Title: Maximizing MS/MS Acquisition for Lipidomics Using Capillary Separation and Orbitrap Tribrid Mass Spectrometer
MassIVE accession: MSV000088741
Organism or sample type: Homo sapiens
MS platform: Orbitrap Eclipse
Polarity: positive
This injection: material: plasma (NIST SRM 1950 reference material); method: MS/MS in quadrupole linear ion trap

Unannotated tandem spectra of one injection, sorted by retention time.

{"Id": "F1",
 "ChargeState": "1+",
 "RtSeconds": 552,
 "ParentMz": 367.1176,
 "mz_array": [243.993, 226.043, 203.008, 249.045, 80.928, 191.022, 104.968, 84.958, 270.877, 134.986, 123.114, 58.947, 91.039, 187.004, 306.834, 308.930, 240.951, 230.968],
 "intensity_array": [100, 45, 34, 33, 19, 17, 15, 14, 13, 12, 11, 11, 11, 10, 9, 9, 8, 8]}

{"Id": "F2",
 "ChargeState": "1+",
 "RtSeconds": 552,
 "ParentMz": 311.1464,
 "mz_array": [239.010, 221.085, 225.028, 91.020, 72.999, 174.933, 134.980, 230.916, 80.928, 56.972, 123.062, 243.060, 226.949, 253.055, 69.062, 184.861, 83.079],
 "intensity_array": [100, 67, 38, 19, 16, 12, 11, 9, 7, 6, 6, 5, 5, 4, 4, 4, 4]}

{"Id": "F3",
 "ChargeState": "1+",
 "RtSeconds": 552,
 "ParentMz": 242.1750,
 "mz_array": [158.012, 216.006, 126.098, 86.079, 159.904, 168.026, 175.967, 114.021, 213.987, 123.086, 233.977, 88.043, 163.962, 99.043, 101.009, 80.975, 57.011, 84.105],
 "intensity_array": [100, 80, 59, 55, 38, 31, 31, 23, 15, 12, 9, 8, 7, 7, 7, 7, 6, 5]}

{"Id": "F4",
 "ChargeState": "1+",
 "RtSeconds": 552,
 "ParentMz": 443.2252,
 "mz_array": [239.033, 221.119, 299.080, 123.103, 343.144, 166.970, 149.087, 91.035, 248.990, 132.928, 80.996, 102.068, 216.153, 355.032, 285.034, 119.049, 82.916, 228.982],
 "intensity_array": [100, 77, 26, 23, 22, 21, 20, 20, 17, 16, 16, 14, 11, 11, 10, 10, 9, 9]}

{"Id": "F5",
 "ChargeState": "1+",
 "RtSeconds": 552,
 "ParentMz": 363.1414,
 "mz_array": [90.970, 158.949, 148.981, 304.986, 57.055, 226.932, 80.967, 121.063, 327.135, 309.170, 123.130, 267.170, 102.040, 302.984, 246.928, 269.063, 99.109, 345.108],
 "intensity_array": [100, 65, 23, 15, 12, 11, 9, 9, 8, 7, 7, 6, 6, 6, 6, 5, 5, 5]}

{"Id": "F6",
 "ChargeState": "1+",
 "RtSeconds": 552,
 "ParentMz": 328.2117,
 "mz_array": [202.038, 123.085, 238.999, 221.075, 228.091, 143.024, 102.071, 216.137, 81.008, 225.052, 144.961, 84.033, 99.078, 187.110, 84.963, 184.065, 243.186, 56.916],
 "intensity_array": [100, 75, 66, 63, 55, 41, 41, 35, 32, 28, 26, 26, 19, 18, 16, 15, 13, 12]}

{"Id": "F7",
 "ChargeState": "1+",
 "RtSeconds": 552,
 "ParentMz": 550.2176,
 "mz_array": [241.028, 239.234, 222.019, 227.038, 221.048, 222.985, 240.164, 225.056, 300.039, 372.040, 241.942, 296.942, 225.975, 485.248, 296.024, 298.133, 224.119, 300.883],
 "intensity_array": [100, 65, 58, 56, 55, 50, 45, 43, 39, 38, 36, 33, 33, 33, 30, 29, 28, 27]}

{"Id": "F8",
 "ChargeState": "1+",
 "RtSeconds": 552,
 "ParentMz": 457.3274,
 "mz_array": [102.074, 123.020, 335.047, 184.117, 285.230, 202.082, 80.899, 246.124, 371.160, 143.092, 132.903, 399.123, 124.137, 387.266, 102.986, 84.093, 357.264, 200.110],
 "intensity_array": [100, 79, 60, 40, 31, 31, 28, 22, 20, 19, 19, 19, 17, 16, 15, 15, 14, 14]}

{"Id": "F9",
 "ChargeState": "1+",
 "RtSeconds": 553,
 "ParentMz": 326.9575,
 "mz_array": [98.974, 80.918, 191.018, 82.945, 174.885, 268.952, 233.065, 123.099, 230.927, 189.062, 142.923, 208.936, 153.054, 121.093, 309.119, 286.944, 251.046, 164.010],
 "intensity_array": [100, 40, 25, 19, 16, 13, 13, 11, 11, 10, 10, 10, 10, 9, 8, 8, 7, 7]}

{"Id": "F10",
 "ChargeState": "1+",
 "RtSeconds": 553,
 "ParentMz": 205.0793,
 "mz_array": [164.984, 164.048, 100.049, 168.010, 85.996, 147.990],
 "intensity_array": [100, 42, 19, 8, 5, 5]}

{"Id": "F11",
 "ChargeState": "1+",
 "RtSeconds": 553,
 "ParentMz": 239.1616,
 "mz_array": [221.154, 91.058, 89.021, 73.016, 105.095, 81.031, 56.931, 123.075, 179.017, 132.993, 59.020, 197.065, 109.001, 111.043, 94.984, 83.023, 98.990, 54.909],
 "intensity_array": [100, 84, 50, 48, 36, 32, 30, 29, 28, 20, 17, 17, 16, 16, 15, 14, 14, 13]}

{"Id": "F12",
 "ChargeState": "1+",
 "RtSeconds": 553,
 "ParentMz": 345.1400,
 "mz_array": [222.048, 204.087, 80.917, 123.109, 90.973, 188.948, 286.975, 201.023, 203.031, 197.121, 216.986, 184.173, 218.982],
 "intensity_array": [100, 30, 20, 12, 12, 11, 9, 8, 7, 5, 5, 5, 5]}

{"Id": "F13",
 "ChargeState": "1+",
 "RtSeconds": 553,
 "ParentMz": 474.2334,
 "mz_array": [216.161, 260.119, 123.125, 159.079, 176.141, 220.070, 81.089],
 "intensity_array": [100, 75, 37, 12, 7, 7, 5]}

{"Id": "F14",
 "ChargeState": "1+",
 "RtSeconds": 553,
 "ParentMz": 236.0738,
 "mz_array": [218.993, 57.035, 140.967, 95.065, 180.044, 57.914, 103.934, 179.107, 175.888, 217.913, 133.111, 105.097, 194.122, 76.880, 203.917, 162.014, 107.996, 112.997],
 "intensity_array": [100, 75, 65, 50, 40, 31, 26, 21, 19, 11, 11, 9, 9, 8, 8, 7, 7, 7]}

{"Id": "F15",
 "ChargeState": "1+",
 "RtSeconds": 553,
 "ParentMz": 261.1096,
 "mz_array": [80.951, 261.106, 134.951, 202.996, 82.962, 242.990, 219.006, 144.924, 176.858, 104.976, 200.950],
 "intensity_array": [100, 50, 38, 16, 10, 7, 7, 6, 5, 4, 4]}

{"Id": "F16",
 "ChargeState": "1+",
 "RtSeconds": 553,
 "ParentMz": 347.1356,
 "mz_array": [347.131, 224.054, 80.941, 247.100, 246.141, 289.044, 206.169, 123.105, 100.028, 90.925, 230.973, 82.958, 291.215, 124.115, 286.891, 142.064, 221.029, 145.152],
 "intensity_array": [100, 39, 15, 8, 6, 6, 6, 5, 5, 5, 4, 4, 4, 4, 4, 4, 3, 3]}

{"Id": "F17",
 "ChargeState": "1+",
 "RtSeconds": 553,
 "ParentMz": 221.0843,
 "mz_array": [148.953, 205.042, 91.016, 72.995, 93.073, 100.044, 75.031, 177.028, 80.928, 209.150, 109.131, 95.054, 56.950, 96.992, 167.013, 44.931],
 "intensity_array": [100, 28, 26, 24, 13, 10, 10, 8, 6, 6, 6, 5, 5, 5, 4, 4]}

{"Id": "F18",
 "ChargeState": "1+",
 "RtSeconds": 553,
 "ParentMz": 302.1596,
 "mz_array": [99.022, 123.110, 202.092, 58.030, 162.055, 80.967, 62.000, 144.998, 128.098, 213.086, 176.087, 56.982, 284.097, 141.031, 54.936, 216.002, 85.080, 95.106],
 "intensity_array": [100, 91, 72, 31, 24, 21, 19, 13, 12, 10, 9, 8, 7, 7, 7, 7, 7, 5]}

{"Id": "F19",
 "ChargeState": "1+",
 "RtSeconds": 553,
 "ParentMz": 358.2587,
 "mz_array": [99.084, 100.058, 270.114, 259.105, 80.998, 123.048, 258.235, 54.903, 102.071, 177.047, 223.027, 145.037, 300.915, 299.056, 226.137, 218.033, 269.035, 83.043],
 "intensity_array": [100, 53, 18, 15, 13, 10, 8, 8, 6, 6, 5, 5, 5, 5, 5, 5, 5, 4]}

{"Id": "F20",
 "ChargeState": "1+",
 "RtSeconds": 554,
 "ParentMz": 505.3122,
 "mz_array": [123.045, 405.483, 301.098, 469.361, 285.212, 418.762, 458.311, 405.015, 467.431, 136.971, 447.306, 80.909, 217.002, 120.066, 202.099, 142.010, 401.111, 262.041],
 "intensity_array": [100, 80, 56, 51, 46, 44, 44, 40, 35, 29, 25, 25, 25, 24, 22, 21, 21, 21]}

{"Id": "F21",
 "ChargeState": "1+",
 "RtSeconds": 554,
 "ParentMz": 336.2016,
 "mz_array": [123.064, 202.033, 210.093, 164.064, 120.989, 121.990, 81.008, 195.073, 97.037, 57.947, 204.132, 200.014, 56.907, 277.900, 115.098, 99.030, 102.039, 242.126],
 "intensity_array": [100, 81, 81, 72, 64, 61, 60, 58, 53, 53, 52, 52, 51, 48, 48, 43, 43, 40]}

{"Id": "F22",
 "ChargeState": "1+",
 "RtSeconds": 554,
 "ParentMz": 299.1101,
 "mz_array": [281.129, 164.947, 117.140, 80.958, 162.973, 104.933, 82.921, 56.966, 69.019],
 "intensity_array": [100, 19, 9, 8, 8, 7, 6, 5, 4]}

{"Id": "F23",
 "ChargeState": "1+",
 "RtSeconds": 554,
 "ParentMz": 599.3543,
 "mz_array": [298.207, 216.127, 184.232, 385.242, 102.041, 499.366, 302.191, 123.166, 166.083, 202.081, 84.100, 467.307, 416.271, 242.105, 215.752],
 "intensity_array": [100, 92, 85, 47, 43, 30, 18, 18, 12, 11, 10, 8, 6, 6, 6]}

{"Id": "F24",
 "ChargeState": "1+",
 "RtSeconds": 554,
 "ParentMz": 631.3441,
 "mz_array": [631.348, 216.086, 123.161, 314.364, 371.369, 498.233, 102.048, 202.154, 417.184, 314.030, 442.355, 185.075, 389.143, 442.689, 103.116, 416.085, 166.929, 251.194],
 "intensity_array": [100, 39, 16, 15, 15, 15, 12, 11, 10, 9, 9, 8, 6, 6, 6, 6, 6, 6]}

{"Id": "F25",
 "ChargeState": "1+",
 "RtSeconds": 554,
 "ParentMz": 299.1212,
 "mz_array": [281.058, 164.936, 117.050, 80.952, 104.964, 163.104, 56.978, 135.024, 68.930, 163.978, 123.085],
 "intensity_array": [100, 19, 11, 10, 9, 7, 7, 6, 5, 5, 5]}

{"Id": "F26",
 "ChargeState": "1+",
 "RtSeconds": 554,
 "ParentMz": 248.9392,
 "mz_array": [190.996, 161.043, 193.084, 118.078, 80.947, 56.985, 119.049, 231.049, 109.046, 220.890, 107.118, 133.066, 146.987, 188.900, 58.971, 207.089, 135.006, 175.052],
 "intensity_array": [100, 79, 77, 64, 37, 33, 31, 29, 26, 25, 22, 21, 21, 21, 20, 19, 19, 17]}

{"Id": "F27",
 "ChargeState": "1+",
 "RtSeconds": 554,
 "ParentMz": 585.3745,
 "mz_array": [216.142, 284.243, 202.106, 371.207, 102.130, 184.202, 123.132, 385.301, 485.234, 402.274, 467.273, 324.300, 302.184, 469.129, 115.080, 80.918, 331.204, 228.260],
 "intensity_array": [100, 88, 79, 75, 62, 60, 55, 51, 34, 17, 17, 14, 14, 13, 10, 7, 7, 7]}

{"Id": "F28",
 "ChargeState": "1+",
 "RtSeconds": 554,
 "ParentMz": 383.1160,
 "mz_array": [203.081, 241.980, 80.924, 134.981, 188.982, 216.042, 268.877, 325.100],
 "intensity_array": [100, 11, 10, 6, 5, 4, 4, 4]}

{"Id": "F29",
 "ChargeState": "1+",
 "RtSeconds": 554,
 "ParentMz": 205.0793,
 "mz_array": [165.997, 80.913, 164.065, 165.019, 147.012, 163.005, 123.101, 56.909, 161.113, 149.043, 69.016, 91.020, 132.970, 189.138, 89.049, 95.116, 107.073, 73.012],
 "intensity_array": [100, 78, 38, 25, 16, 11, 9, 9, 9, 7, 6, 6, 6, 6, 6, 5, 5, 5]}

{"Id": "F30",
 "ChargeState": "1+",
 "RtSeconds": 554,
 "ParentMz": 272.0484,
 "mz_array": [58.009, 123.039, 164.073, 140.147, 81.000, 84.034, 57.042, 202.103, 115.078, 102.113, 99.095, 95.057, 145.075, 143.115, 254.269, 214.207, 142.070],
 "intensity_array": [100, 35, 26, 18, 14, 12, 11, 9, 8, 8, 7, 5, 5, 5, 5, 5, 4]}

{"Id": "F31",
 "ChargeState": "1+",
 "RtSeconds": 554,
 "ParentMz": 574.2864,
 "mz_array": [216.073, 360.124, 123.142, 159.033, 433.326, 80.997, 432.939, 434.031, 144.936, 101.862, 298.064, 442.522],
 "intensity_array": [100, 72, 38, 28, 9, 6, 5, 5, 5, 4, 4, 4]}

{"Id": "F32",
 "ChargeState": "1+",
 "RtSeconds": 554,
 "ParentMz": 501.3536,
 "mz_array": [102.055, 200.177, 123.134, 184.160, 257.159, 401.415, 302.312, 401.095, 202.147, 483.375, 80.992, 58.931, 441.294, 471.406, 170.137, 255.038, 216.144, 203.135],
 "intensity_array": [100, 61, 57, 46, 34, 29, 28, 28, 28, 27, 25, 22, 21, 19, 18, 18, 15, 14]}

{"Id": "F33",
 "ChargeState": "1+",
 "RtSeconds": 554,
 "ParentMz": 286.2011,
 "mz_array": [85.023, 123.152, 244.012, 56.964, 226.126, 80.975, 160.038, 97.002, 269.906, 145.033, 227.980, 164.025, 149.948, 84.018, 114.950, 162.052, 142.989, 227.158],
 "intensity_array": [100, 41, 33, 31, 28, 23, 17, 16, 15, 14, 13, 12, 11, 11, 10, 10, 9, 9]}

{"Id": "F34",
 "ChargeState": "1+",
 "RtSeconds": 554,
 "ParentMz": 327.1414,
 "mz_array": [98.896, 233.059, 80.908, 191.081, 251.016, 163.968, 175.077, 123.038, 153.010, 188.963, 309.175, 82.966, 95.090, 266.947, 136.938, 142.992, 229.023, 231.000],
 "intensity_array": [100, 36, 22, 22, 17, 16, 15, 14, 12, 12, 12, 11, 10, 10, 10, 10, 8, 8]}

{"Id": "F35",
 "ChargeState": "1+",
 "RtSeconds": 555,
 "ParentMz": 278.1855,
 "mz_array": [222.051, 204.061, 205.992, 57.965, 171.170, 161.898, 258.040, 99.019, 202.086, 236.019, 97.011, 260.163, 210.115, 149.917, 115.081, 216.044, 142.006, 175.902],
 "intensity_array": [100, 88, 38, 17, 11, 10, 8, 7, 7, 7, 7, 6, 6, 6, 6, 6, 5, 5]}

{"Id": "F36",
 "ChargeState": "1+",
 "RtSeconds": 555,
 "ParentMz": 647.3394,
 "mz_array": [216.107, 433.135, 123.065, 124.006, 202.108, 459.204, 453.321, 84.090, 80.992, 447.261, 102.046, 394.454, 298.290, 176.086, 409.124, 216.894, 370.376, 311.240],
 "intensity_array": [100, 37, 23, 12, 12, 8, 7, 7, 7, 7, 6, 6, 6, 6, 6, 6, 5, 5]}

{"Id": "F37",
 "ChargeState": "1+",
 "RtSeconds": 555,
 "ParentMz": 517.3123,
 "mz_array": [238.953, 200.211, 123.106, 257.128, 220.995, 449.356, 224.918, 302.203, 470.284, 195.193, 384.188, 197.150, 133.133, 181.025, 137.027, 81.014, 459.162, 254.886],
 "intensity_array": [100, 100, 86, 77, 69, 66, 55, 48, 46, 37, 35, 34, 31, 31, 30, 29, 28, 27]}

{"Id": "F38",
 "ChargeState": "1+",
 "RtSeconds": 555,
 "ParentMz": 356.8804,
 "mz_array": [143.088, 90.984, 80.910, 123.100, 220.953, 216.108, 233.996, 298.960, 202.087, 159.001, 250.023, 287.123, 251.962, 288.963, 303.019, 240.883, 99.032, 184.118],
 "intensity_array": [100, 87, 69, 66, 64, 58, 52, 47, 46, 45, 43, 33, 33, 32, 25, 22, 21, 20]}

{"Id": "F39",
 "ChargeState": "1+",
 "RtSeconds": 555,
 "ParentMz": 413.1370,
 "mz_array": [142.904, 80.958, 90.970, 83.019, 218.964, 208.969, 296.989, 217.038, 123.102, 233.033, 184.075, 301.178, 102.066, 313.200, 352.938, 133.070, 175.105, 230.936],
 "intensity_array": [100, 74, 44, 32, 30, 29, 25, 24, 23, 22, 20, 18, 17, 16, 16, 15, 14, 13]}

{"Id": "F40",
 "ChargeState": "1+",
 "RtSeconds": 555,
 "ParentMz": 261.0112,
 "mz_array": [80.902, 134.937, 82.964, 203.020, 243.017, 219.079, 120.044, 176.958, 56.954, 200.983, 148.973, 164.967, 142.950, 217.118],
 "intensity_array": [100, 39, 16, 12, 11, 10, 9, 8, 6, 6, 5, 4, 4, 4]}

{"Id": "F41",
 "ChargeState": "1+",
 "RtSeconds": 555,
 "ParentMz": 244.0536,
 "mz_array": [82.994, 54.912, 144.019, 84.876, 163.984, 73.048, 87.047, 102.091, 104.120, 159.977, 225.980, 103.055, 81.101, 123.095, 180.198, 56.949, 69.077, 163.023],
 "intensity_array": [100, 71, 62, 47, 45, 26, 23, 19, 19, 18, 17, 15, 11, 11, 10, 9, 8, 8]}

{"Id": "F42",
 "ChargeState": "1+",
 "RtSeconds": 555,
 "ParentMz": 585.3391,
 "mz_array": [216.074, 371.232, 102.098, 202.125, 284.154, 184.078, 123.107, 385.217, 485.295, 324.219, 328.162, 84.077, 485.713, 467.316, 449.495, 166.126, 302.258, 298.278],
 "intensity_array": [100, 95, 70, 64, 61, 59, 42, 42, 23, 19, 17, 13, 11, 10, 7, 7, 7, 7]}

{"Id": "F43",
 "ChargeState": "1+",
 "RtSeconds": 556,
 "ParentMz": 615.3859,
 "mz_array": [615.389, 216.137, 401.221, 123.135, 371.163, 515.294, 314.208, 246.255, 597.100, 358.052, 216.763, 483.009, 357.226, 217.099, 142.110, 515.653, 508.672, 184.010],
 "intensity_array": [100, 34, 28, 15, 12, 11, 6, 6, 5, 4, 4, 3, 3, 3, 3, 3, 3, 3]}

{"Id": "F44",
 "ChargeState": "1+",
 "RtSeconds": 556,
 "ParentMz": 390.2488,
 "mz_array": [102.075, 123.077, 290.108, 202.009, 184.101, 81.063, 246.137, 285.118, 248.986, 189.010, 84.059, 146.095, 143.072, 284.139, 216.025, 372.193, 209.960, 99.064],
 "intensity_array": [100, 80, 59, 52, 42, 36, 36, 27, 25, 25, 24, 22, 18, 18, 17, 17, 16, 15]}

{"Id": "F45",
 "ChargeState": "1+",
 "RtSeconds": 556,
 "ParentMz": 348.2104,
 "mz_array": [185.134, 184.175, 147.010, 229.002, 81.009, 230.983, 289.021, 82.957, 144.880, 331.115, 290.963, 84.112, 192.047, 249.101, 271.022, 143.000, 175.007, 149.026],
 "intensity_array": [100, 73, 43, 31, 15, 13, 12, 11, 11, 10, 9, 9, 8, 8, 8, 7, 7, 7]}

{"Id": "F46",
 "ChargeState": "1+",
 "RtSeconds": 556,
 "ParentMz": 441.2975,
 "mz_array": [441.301, 99.032, 102.075, 352.181, 184.168, 123.131, 80.981, 140.053, 341.308, 142.997, 57.990, 302.045, 202.105, 423.216, 345.812, 119.113, 367.333],
 "intensity_array": [100, 74, 19, 17, 12, 11, 11, 11, 6, 4, 4, 4, 4, 4, 4, 3, 3]}

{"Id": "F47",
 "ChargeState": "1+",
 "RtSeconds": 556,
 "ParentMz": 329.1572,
 "mz_array": [123.155, 202.030, 239.079, 221.167, 143.151, 102.022, 228.178, 145.000, 81.058, 84.069, 85.007, 186.976, 216.181, 99.041, 246.095, 224.988, 164.022, 171.104],
 "intensity_array": [100, 87, 81, 77, 54, 51, 48, 42, 40, 29, 28, 28, 27, 23, 23, 19, 17, 17]}

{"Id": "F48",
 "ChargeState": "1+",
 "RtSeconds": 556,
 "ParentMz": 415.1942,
 "mz_array": [119.021, 142.910, 345.002, 91.051, 72.976, 80.988, 123.074, 235.011, 210.973, 209.019, 289.130, 135.018, 82.999, 278.964, 137.086, 220.862, 357.049, 221.189],
 "intensity_array": [100, 42, 41, 21, 21, 16, 12, 12, 8, 7, 7, 7, 7, 6, 6, 6, 6, 6]}

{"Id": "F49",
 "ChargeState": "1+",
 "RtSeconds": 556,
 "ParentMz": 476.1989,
 "mz_array": [80.983, 167.030, 216.947, 226.123, 334.741, 300.010, 226.985, 297.017, 371.993, 301.086, 223.002, 227.997, 239.972, 298.073, 240.879, 90.941, 148.948, 301.976],
 "intensity_array": [100, 92, 89, 86, 80, 77, 74, 71, 61, 59, 57, 57, 57, 57, 54, 50, 47, 46]}

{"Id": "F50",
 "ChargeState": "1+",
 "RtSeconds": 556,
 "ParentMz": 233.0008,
 "mz_array": [176.961, 215.077, 96.947, 105.071, 56.946, 174.986, 152.979, 82.936, 191.102, 133.015, 80.965, 189.018, 58.990, 158.929, 187.113, 144.976, 95.130, 119.050],
 "intensity_array": [100, 93, 70, 70, 66, 57, 52, 39, 35, 35, 32, 30, 30, 28, 27, 26, 25, 25]}

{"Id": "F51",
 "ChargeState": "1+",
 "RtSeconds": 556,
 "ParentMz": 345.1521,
 "mz_array": [221.979, 80.971, 200.999, 287.065, 83.009, 123.090, 91.001, 102.056, 203.952, 188.981, 202.995, 285.039, 217.190, 227.171, 158.857, 326.787, 243.011, 169.157],
 "intensity_array": [100, 81, 50, 49, 47, 46, 43, 39, 38, 33, 26, 20, 20, 19, 16, 13, 13, 12]}

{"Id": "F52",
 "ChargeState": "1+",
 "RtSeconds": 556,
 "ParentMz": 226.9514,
 "mz_array": [90.942, 54.939, 83.071, 73.018, 84.968],
 "intensity_array": [100, 64, 31, 13, 5]}

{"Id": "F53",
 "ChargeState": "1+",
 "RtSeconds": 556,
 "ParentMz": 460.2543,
 "mz_array": [216.112, 246.136, 460.260, 123.104, 360.132, 102.058, 158.994, 320.138, 299.987, 176.130, 149.026, 225.002, 225.960, 84.043, 81.038, 240.098, 166.990, 144.988],
 "intensity_array": [100, 87, 81, 38, 33, 18, 13, 9, 6, 6, 5, 5, 5, 5, 5, 5, 4, 4]}

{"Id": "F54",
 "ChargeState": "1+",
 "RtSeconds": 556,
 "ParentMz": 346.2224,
 "mz_array": [102.116, 247.133, 123.127, 103.100, 80.956, 289.045, 202.093, 224.122, 245.986, 230.993, 206.068, 144.955, 203.169, 124.067, 91.083, 82.968, 287.245, 143.069],
 "intensity_array": [100, 71, 50, 38, 31, 24, 23, 22, 21, 18, 17, 17, 16, 16, 15, 14, 14, 14]}

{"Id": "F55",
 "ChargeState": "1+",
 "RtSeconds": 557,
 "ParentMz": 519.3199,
 "mz_array": [102.034, 483.304, 299.066, 123.083, 334.747, 419.091, 456.388, 135.878, 184.111, 461.213, 202.077, 453.500, 203.058, 370.997, 167.006, 84.067, 167.974, 501.302],
 "intensity_array": [100, 30, 30, 29, 25, 14, 13, 12, 11, 11, 10, 9, 8, 8, 7, 7, 5, 5]}

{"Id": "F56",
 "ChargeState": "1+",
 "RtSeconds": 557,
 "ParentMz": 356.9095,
 "mz_array": [216.133, 143.082, 90.990, 123.092, 202.121, 81.005, 250.065, 220.947, 159.043, 298.786, 73.010, 286.917, 102.115, 184.087, 289.021, 156.097, 84.059, 99.100],
 "intensity_array": [100, 97, 93, 73, 73, 71, 56, 47, 41, 38, 31, 20, 19, 18, 18, 16, 16, 15]}

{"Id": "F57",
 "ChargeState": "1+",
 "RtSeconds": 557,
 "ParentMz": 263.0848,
 "mz_array": [221.081, 82.907, 80.907, 203.004, 134.958, 162.930, 164.010, 164.938, 245.116, 95.106, 133.121, 123.144, 148.927, 109.009, 137.008, 189.126, 144.972, 98.937],
 "intensity_array": [100, 83, 65, 21, 21, 18, 15, 13, 11, 9, 9, 8, 8, 8, 6, 6, 6, 5]}

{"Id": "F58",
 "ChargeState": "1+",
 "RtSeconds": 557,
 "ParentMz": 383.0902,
 "mz_array": [203.082, 80.982, 242.073, 135.017, 82.946, 266.932, 123.116, 325.051, 327.192, 245.001],
 "intensity_array": [100, 12, 8, 7, 6, 5, 5, 5, 4, 4]}

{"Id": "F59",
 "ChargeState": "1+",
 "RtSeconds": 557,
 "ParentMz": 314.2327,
 "mz_array": [91.059, 92.111, 225.129, 148.984, 54.951, 150.017, 81.003, 85.058, 216.107, 123.150, 100.076, 99.035, 56.950],
 "intensity_array": [100, 67, 60, 47, 45, 33, 27, 22, 14, 13, 7, 7, 6]}

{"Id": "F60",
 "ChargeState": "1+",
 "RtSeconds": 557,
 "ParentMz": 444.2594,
 "mz_array": [203.169, 185.092, 139.092, 71.022, 57.012, 121.057],
 "intensity_array": [100, 23, 13, 11, 7, 6]}
